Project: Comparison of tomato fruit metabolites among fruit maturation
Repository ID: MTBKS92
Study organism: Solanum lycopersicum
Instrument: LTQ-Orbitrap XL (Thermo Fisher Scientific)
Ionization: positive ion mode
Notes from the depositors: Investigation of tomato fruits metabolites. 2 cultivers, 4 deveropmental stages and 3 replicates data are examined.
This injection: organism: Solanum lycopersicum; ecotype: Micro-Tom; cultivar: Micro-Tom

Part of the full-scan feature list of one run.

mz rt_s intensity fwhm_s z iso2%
195.088 2043 1.9e5 16 - -
235.175 2059 4.0e4 26 - -
195.088 2061 2.0e5 14 - -
195.088 2071 1.9e5 16 - -
167.013 2071 7.6e4 1946 - -
195.088 2104 2.0e5 22 - -
141.959 2106 1.1e5 2297 - -
195.088 2124 1.9e5 26 - -
235.174 2130 3.9e4 14 - -
155.107 2138 5.8e4 1076 - -
182.985 2144 1.3e5 2365 - -
199.181 2146 4.7e4 38 - -
673.384 2148 6.3e4 20 1 -
235.174 2150 3.8e4 16 - -
195.088 2158 2.0e5 38 - -
235.176 2172 4.1e4 38 - -
387.180 2178 2.2e5 18 1 -
404.207 2178 2.0e5 18 1 -
432.238 2178 1.5e5 16 1 -
235.185 2178 5.9e4 16 - -
762.211 2178 4.6e4 18 1 108
247.118 2179 4.4e4 16 - -
235.175 2179 3.8e4 18 - -
195.088 2185 1.9e5 20 - -
536.267 2197 4.3e4 26 - -
235.187 2217 4.2e4 53 1 -
199.180 2221 4.8e4 38 - -
195.088 2233 1.9e5 538 - -
113.964 2233 4.9e4 2344 - -
235.175 2241 3.9e4 16 - -
214.253 2251 6.0e4 32 - -
151.035 2261 4.5e4 1553 - -
199.180 2265 5.8e4 42 - -
640.317 2267 1.5e5 18 1 -
235.175 2273 6.6e4 14 - -
125.986 2282 8.2e4 1823 - -
230.248 2288 4.7e4 22 1 -
199.181 2294 5.7e4 20 - -
235.176 2324 5.9e4 14 - -
199.180 2328 4.9e4 36 - -
378.044 2342 5.4e4 14 - -
609.296 2342 3.8e4 16 - -
235.185 2354 4.7e4 33 - -
235.175 2356 4.8e4 20 - -
235.185 2397 4.3e4 56 - -
443.233 2415 2.8e5 20 1 4
247.118 2415 2.4e5 16 1 -
181.086 2415 4.6e4 16 - -
199.180 2431 5.8e4 37 - -
235.175 2445 3.8e4 40 - -
235.176 2454 5.7e4 36 - -
415.211 2463 3.4e5 19 1 3
432.238 2463 2.8e5 19 1 -
460.269 2463 2.1e5 17 1 -
790.242 2463 6.1e4 19 1 104
213.149 2469 1.1e5 25 - -
181.122 2471 6.0e4 31 - -
605.249 2493 5.8e4 1687 - -
235.176 2499 4.6e4 29 - -
518.324 2501 4.3e4 12 1 -
284.018 2518 6.1e4 1807 - -
235.176 2530 4.1e4 12 - -
282.021 2548 6.4e4 1786 - -
154.990 2548 3.9e4 2193 - -
235.175 2582 3.8e4 38 - -
415.211 2598 8.3e4 62 - -
235.185 2626 4.1e4 112 - -
235.175 2632 4.6e4 42 - -
478.293 2634 6.5e4 14 1 -
302.305 2638 5.6e4 18 1 -
199.180 2644 3.9e4 558 - -
520.340 2654 9.4e4 14 1 -
616.177 2664 8.9e4 26 1 -
235.176 2664 5.3e4 26 - -
235.185 2664 4.2e4 32 - -
200.201 2666 3.8e4 20 - -
478.293 2683 5.7e4 16 1 -
520.340 2701 1.4e5 16 1 -
235.176 2707 4.1e4 16 - -
454.293 2783 6.3e4 14 1 -
1120.729 2783 5.8e4 1993 - -
235.175 2783 5.6e4 26 - -
235.185 2789 5.3e4 34 1 -
496.340 2800 1.5e5 16 1 -
251.201 2818 4.2e4 46 - -
450.285 2824 1.5e5 44 - -
451.288 2832 4.7e4 34 - -
235.176 2832 4.3e4 34 - -
226.217 2834 1.1e5 20 1 -
195.088 2836 1.7e5 1205 - -
368.316 2862 4.1e4 35 1 -
235.176 2868 6.7e4 23 - -
235.186 2905 5.0e4 6 - -
1119.726 2909 1.6e5 2278 - -
1101.696 2913 2.3e5 2632 - -
235.176 2913 4.2e4 37 - -
608.268 2929 1.4e5 1933 - -
1118.723 2952 2.3e5 2390 - -
237.187 2970 4.4e4 2161 - -
235.173 2982 4.1e4 16 - -
235.175 3016 6.3e4 10 - -
235.175 3040 4.6e4 31 - -
1102.699 3049 1.5e5 2633 - -
370.332 3051 4.4e4 30 1 -
247.118 3063 2.5e5 18 1 -
682.401 3063 2.2e5 18 1 7
235.187 3065 5.5e4 12 - -
372.347 3071 4.9e4 18 1 -
355.284 3071 4.2e4 30 1 -
235.176 3085 4.6e4 48 - -
199.180 3087 3.9e4 18 - -
235.176 3123 4.5e4 28 - -
228.232 3131 3.7e5 22 1 -
199.180 3141 4.9e4 32 - -
279.159 3141 4.4e4 54 1 -
149.023 3147 4.0e4 60 - -
389.112 3157 6.3e4 22 1 21
235.176 3159 4.5e4 12 - -
722.505 3159 4.5e4 32 1 -
710.396 3165 7.1e4 20 1 -
678.479 3169 4.2e4 38 1 -
634.452 3173 4.4e4 34 - -
590.426 3179 3.9e4 34 1 -
732.547 3183 8.8e4 28 1 -
688.520 3185 1.6e5 30 1 9
644.494 3189 2.4e5 30 - -
645.498 3195 8.3e4 30 1 -
600.468 3197 3.3e5 32 1 5
556.442 3203 3.5e5 32 1 -
451.363 3215 3.9e4 30 - -
468.389 3216 3.7e5 30 1 3
283.175 3216 4.6e4 31 - -
235.176 3218 6.3e4 16 - -
235.185 3218 6.0e4 60 - -
239.149 3218 5.1e4 34 - -
407.337 3220 5.5e4 32 1 -
424.363 3226 3.0e5 32 1 3
151.097 3226 5.3e4 42 - -
380.337 3228 1.3e5 34 1 -
336.311 3228 6.3e4 34 1 -
363.310 3232 1.2e5 34 1 -
195.123 3234 5.5e4 40 - -
319.284 3236 5.2e4 34 1 -
504.324 3252 5.9e4 25 - -
487.297 3252 3.9e4 27 1 -
235.175 3273 5.0e4 25 - -
247.118 3297 1.0e5 20 1 -
407.337 3297 5.2e4 30 1 -
425.366 3297 4.2e4 32 - -
363.310 3303 1.3e5 32 1 -
380.337 3303 1.2e5 34 1 -
319.284 3305 1.2e5 26 1 -
336.311 3305 9.7e4 26 1 -
235.176 3305 4.9e4 26 - -
275.258 3311 4.5e4 28 1 -
327.271 3313 4.0e4 302 - -
1103.703 3323 5.7e4 2608 - -
254.248 3325 7.3e4 24 1 -
235.175 3331 4.1e4 8 - -
102.091 3333 3.6e5 10 - -
173.030 3345 4.0e4 1452 - -
235.186 3355 3.9e4 50 - -
790.589 3359 8.9e4 37 - -
336.326 3363 1.3e5 33 1 -
235.176 3365 6.5e4 20 - -
791.592 3369 4.4e4 35 - -
746.562 3373 2.8e5 35 1 9
102.091 3379 3.3e5 17 - -
368.316 3382 4.2e4 31 1 -
660.516 3388 5.8e4 34 1 -
641.483 3393 4.7e4 38 - -
679.439 3395 4.6e4 51 1 -
597.457 3400 7.2e4 40 1 -
635.413 3407 6.1e4 43 1 -
371.228 3409 5.9e4 39 - -
124.015 3409 5.7e4 2167 - -
553.431 3410 8.2e4 36 - -
591.387 3415 7.6e4 47 - -
280.263 3417 1.6e5 22 1 -
327.201 3417 8.8e4 40 - -
509.405 3419 1.0e5 38 1 -
528.438 3426 5.5e4 40 1 -
132.004 3427 8.0e4 2238 - -
283.175 3431 1.4e5 41 1 -
503.334 3433 6.4e4 61 1 -
465.378 3434 1.2e5 39 1 -
547.360 3434 7.5e4 50 - -
239.149 3436 1.3e5 43 - -
459.308 3438 5.5e4 46 - -
235.176 3442 5.5e4 15 - -
235.185 3442 4.3e4 35 - -
102.091 3446 3.7e5 19 - -
421.352 3446 1.9e5 39 1 -
336.326 3447 2.6e5 23 1 -
422.384 3455 4.8e4 37 1 -
333.300 3457 1.8e5 39 1 -
195.123 3457 1.6e5 44 1 -
151.096 3459 1.6e5 41 1 -
351.330 3459 5.0e4 41 - -
378.358 3459 4.8e4 39 1 -
350.326 3465 2.1e5 35 - -
415.282 3465 4.2e4 39 - -
235.176 3471 6.4e4 14 - -
102.091 3475 3.2e5 12 - -
268.263 3475 7.0e4 22 1 -
107.070 3475 5.2e4 44 - -
102.091 3527 3.6e5 42 - -
235.185 3529 8.2e4 12 1 -
235.176 3529 6.5e4 10 - -
805.608 3555 4.1e4 46 1 -
804.604 3561 8.5e4 44 - -
761.582 3565 8.8e4 47 - -
102.091 3571 3.4e5 8 - -
760.578 3573 2.2e5 47 - -
235.176 3575 5.9e4 14 - -
235.185 3575 4.4e4 37 - -
256.263 3579 2.6e5 23 1 -
102.091 3581 3.0e5 16 - -
716.552 3585 3.8e5 48 1 -
235.174 3588 4.5e4 11 - -
655.499 3588 4.2e4 41 - -
693.455 3588 3.9e4 55 - -
102.091 3598 3.2e5 29 - -
371.228 3605 5.4e4 49 1 -
649.429 3606 5.3e4 50 1 -
611.473 3608 5.9e4 47 - -
445.120 3614 4.8e4 23 1 -
463.130 3615 1.2e5 23 1 19
480.157 3615 4.0e4 23 1 29
102.091 3617 3.1e5 26 - -
605.402 3619 6.6e4 51 1 -
327.201 3626 7.7e4 50 - -
523.420 3629 8.4e4 44 - -
567.447 3629 7.0e4 48 - -
561.376 3631 6.4e4 54 - -
283.175 3645 1.2e5 56 1 -
479.394 3645 1.0e5 51 1 -
401.248 3645 5.1e4 26 - -
517.350 3647 5.9e4 64 - -
331.284 3647 3.8e4 24 - -
234.132 3649 4.2e4 26 2 -
205.633 3651 8.0e4 26 - -
415.237 3651 4.1e4 24 - -
497.424 3653 3.0e5 47 1 -
435.306 3653 4.7e4 24 1 -
416.275 3653 4.2e4 26 - -
313.274 3653 4.1e4 22 1 -
435.368 3662 1.6e5 49 1 -
195.123 3662 1.6e5 57 1 -
239.149 3664 1.2e5 60 - -
473.324 3668 5.1e4 60 1 -
391.342 3671 3.8e5 49 - -
436.400 3671 5.4e4 44 - -
429.298 3671 4.1e4 44 1 -
392.345 3677 8.9e4 47 1 -
392.373 3683 5.4e4 44 1 -
235.175 3683 4.9e4 30 - -
347.316 3687 1.6e5 50 - -
365.345 3687 4.9e4 48 - -
151.096 3691 1.7e5 52 1 -
235.176 3691 4.7e4 23 - -
102.091 3692 2.8e5 12 - -
364.342 3692 2.3e5 48 - -
107.070 3702 4.5e4 56 - -
102.091 3706 3.3e5 8 - -
235.185 3710 4.7e4 98 - -
372.347 3718 1.3e5 28 1 -
235.175 3730 4.2e4 22 - -
235.176 3744 4.5e4 18 - -
102.091 3750 3.0e5 20 - -
235.176 3764 5.4e4 38 - -
102.091 3772 3.0e5 36 - -
235.176 3800 5.0e4 39 - -
102.091 3810 2.8e5 65 - -
235.176 3861 4.5e4 44 - -
102.091 3897 2.5e5 32 - -
235.185 3906 4.3e4 38 1 -
414.358 3912 8.6e4 45 1 -
235.175 3916 4.2e4 26 - -
235.176 3936 5.1e4 12 - -
235.186 3936 4.4e4 55 - -
102.091 3948 2.6e5 25 - -
871.479 3998 6.6e4 16 1 13
682.363 3998 5.8e4 16 1 -
284.295 4011 1.0e5 26 1 -
554.176 4031 5.3e4 20 1 29
371.101 4031 5.2e4 24 1 18
235.176 4052 4.5e4 6 - -
227.634 4060 6.8e4 35 - -
199.135 4060 5.8e4 14 2 -
248.148 4064 1.2e5 35 2 -
565.429 4064 1.2e5 17 2 -
444.306 4064 9.1e4 31 - -
249.148 4064 6.3e4 31 2 -
742.636 4064 5.2e4 19 1 -
653.590 4064 3.8e4 31 - -
378.289 4065 2.6e5 27 2 -
557.443 4065 2.2e5 19 2 -
741.582 4065 1.5e5 23 1 12
423.286 4065 1.3e5 31 1 -
770.535 4065 1.3e5 23 1 11
370.300 4065 1.2e5 25 2 -
463.337 4065 1.1e5 33 1 -
801.576 4065 7.7e4 27 1 13
443.268 4065 7.4e4 40 1 -
387.275 4065 4.5e4 23 2 -
427.290 4065 4.2e4 37 1 -
359.316 4067 2.9e5 25 1 -
341.305 4067 2.7e5 21 1 -
386.275 4067 2.7e5 23 2 -
761.588 4067 1.2e5 23 1 13
549.454 4067 1.2e5 17 2 -
232.173 4067 6.9e4 35 - -
453.253 4067 5.5e4 35 1 -
429.279 4067 5.4e4 37 1 -
376.342 4067 4.8e4 21 1 -
736.597 4067 4.3e4 15 2 -
1125.685 4067 3.8e4 52 - -
219.648 4069 1.7e5 37 2 -
188.000 4069 7.4e4 31 - -
403.280 4069 6.6e4 31 - -
199.135 4069 6.6e4 22 - -
384.347 4069 6.0e4 31 1 -
458.232 4069 5.3e4 37 1 -
267.268 4069 5.2e4 29 1 -
338.342 4077 4.6e4 37 - -
125.986 4114 4.3e4 617 - -
167.013 4122 4.2e4 578 - -
545.944 4154 8.6e4 1331 - -
551.351 4157 4.8e4 1308 - -
235.185 4163 5.1e4 65 - -
235.186 4185 4.1e4 24 - -
235.176 4218 3.9e4 20 - -
541.281 4222 6.0e4 933 - -
235.176 4258 4.8e4 12 - -
235.186 4258 4.3e4 47 1 -
442.389 4262 6.3e4 39 1 -
535.271 4295 5.8e4 1066 - -
540.612 4307 1.7e5 1606 - -
546.278 4318 7.8e4 922 - -
235.175 4352 4.3e4 10 - -
235.186 4352 4.3e4 26 - -
534.937 4364 7.0e4 1182 - -
540.947 4372 1.3e5 1512 - -
235.176 4372 3.8e4 33 - -
235.185 4409 4.7e4 14 1 -
235.176 4411 4.1e4 21 - -
102.091 4446 9.7e4 207 - -
235.185 4503 4.0e4 12 - -
391.284 4509 3.2e5 27 1 -
149.023 4511 9.6e4 29 1 -
235.175 4515 4.2e4 10 - -
111.020 4581 5.3e4 1168 - -
470.420 4589 1.1e5 29 1 5
702.213 4709 4.0e4 17 1 32
399.347 4728 5.9e4 81 1 -
144.982 4788 1.4e5 405 - -
144.982 4817 1.4e5 23 - -
144.982 4831 1.5e5 27 - -
144.982 4871 1.5e5 35 - -
144.982 4912 1.6e5 38 - -
144.982 4933 1.4e5 23 - -
776.232 4956 5.1e4 17 1 35
144.982 4960 1.7e5 27 - -
427.378 4971 5.3e4 25 1 -
605.402 4971 3.8e4 1106 - -
144.982 5002 2.2e5 42 - -
561.376 5010 4.2e4 1130 - -
635.413 5010 3.9e4 1079 - -
144.982 5021 2.5e5 21 - -
517.350 5021 3.9e4 846 - -
144.982 5033 2.3e5 23 - -
144.982 5060 2.5e5 17 - -
1139.652 5066 7.7e4 1160 - -
144.982 5079 2.5e5 37 - -
146.980 5079 1.2e5 347 1 -
591.387 5081 5.0e4 1069 - -
547.361 5081 4.9e4 714 - -
503.334 5081 4.1e4 764 - -
144.982 5136 2.3e5 22 - -
850.251 5152 9.9e4 14 1 44
144.982 5154 2.0e5 28 - -
144.982 5182 2.0e5 16 - -
144.982 5253 1.7e5 8 - -
592.551 5263 4.2e4 32 1 -
144.982 5267 1.6e5 18 - -
694.619 5279 4.1e4 40 1 -
924.270 5307 1.0e5 14 1 49
144.982 5311 2.0e5 50 - -
650.593 5313 5.9e4 36 1 9
606.567 5355 6.0e4 36 1 7
610.184 5361 1.4e5 18 1 25
562.540 5396 4.1e4 37 1 -
680.480 5398 6.3e4 18 1 15
663.454 5398 5.7e4 20 1 15
144.982 5422 1.6e5 28 - -
235.185 5432 4.1e4 34 1 -
144.982 5453 1.7e5 51 - -
998.289 5469 7.0e4 18 1 61
144.982 5491 1.8e5 18 - -
